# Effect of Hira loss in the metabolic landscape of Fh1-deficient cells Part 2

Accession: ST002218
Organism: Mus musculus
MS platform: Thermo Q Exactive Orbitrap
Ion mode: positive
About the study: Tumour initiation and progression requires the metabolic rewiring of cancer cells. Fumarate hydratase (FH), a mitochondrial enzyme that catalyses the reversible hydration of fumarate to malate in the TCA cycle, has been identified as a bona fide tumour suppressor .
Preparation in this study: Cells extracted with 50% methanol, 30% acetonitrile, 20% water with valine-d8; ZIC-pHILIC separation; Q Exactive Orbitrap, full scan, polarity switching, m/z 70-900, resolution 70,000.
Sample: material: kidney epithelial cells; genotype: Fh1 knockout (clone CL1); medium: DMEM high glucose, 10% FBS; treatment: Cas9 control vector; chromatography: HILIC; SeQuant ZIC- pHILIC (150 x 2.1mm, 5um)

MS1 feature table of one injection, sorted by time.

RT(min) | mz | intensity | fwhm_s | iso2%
20.51 | 212.075 | 1.6e5 | 10 | -
20.51 | 151.112 | 1.2e5 | 203 | -
20.53 | 212.124 | 1.1e5 | 17 | -
20.55 | 164.067 | 3.2e5 | 169 | -
20.62 | 212.059 | 1.2e5 | 4 | -
20.64 | 139.018 | 1.9e5 | 165 | -
20.68 | 98.984 | 7.9e5 | 14 | -
20.68 | 143.040 | 3.7e5 | 156 | -
20.75 | 212.124 | 1.3e5 | 11 | -
20.87 | 102.055 | 1.2e5 | 211 | -
20.90 | 831.280 | 1.8e5 | 8 | -
20.90 | 168.069 | 1.4e5 | 13 | -
20.90 | 212.180 | 1.3e5 | 32 | -
20.90 | 130.134 | 1.2e5 | 96 | -
20.92 | 212.081 | 2.0e5 | 134 | -
20.94 | 831.197 | 2.5e5 | 20 | -
20.94 | 287.149 | 2.2e5 | 205 | -
20.96 | 212.106 | 4.2e5 | 115 | -
20.96 | 830.946 | 3.0e5 | 10 | -
20.96 | 831.362 | 1.5e5 | 11 | -
20.98 | 98.984 | 8.7e5 | 19 | -
20.98 | 212.062 | 2.5e5 | 17 | -
20.98 | 212.131 | 1.7e5 | 17 | -
21.00 | 831.113 | 1.9e5 | 22 | -
21.02 | 196.080 | 1.9e5 | 96 | -
21.02 | 155.107 | 1.2e5 | 138 | -
21.09 | 406.222 | 1.7e5 | 17 | -
21.11 | 482.405 | 1.2e5 | 13 | -
21.13 | 251.176 | 1.9e5 | 37 | -
21.15 | 139.003 | 1.3e5 | 25 | -
21.15 | 438.379 | 1.2e5 | 14 | -
21.17 | 329.159 | 6.2e5 | 13 | -
21.17 | 420.259 | 5.0e5 | 10 | -
21.17 | 259.154 | 2.2e5 | 13 | -
21.17 | 506.296 | 2.2e5 | 14 | -
21.17 | 441.188 | 2.1e5 | 15 | -
21.17 | 220.133 | 2.0e5 | 18 | -
21.17 | 448.290 | 1.9e5 | 13 | -
21.17 | 394.353 | 1.4e5 | 18 | -
21.17 | 380.337 | 1.2e5 | 10 | -
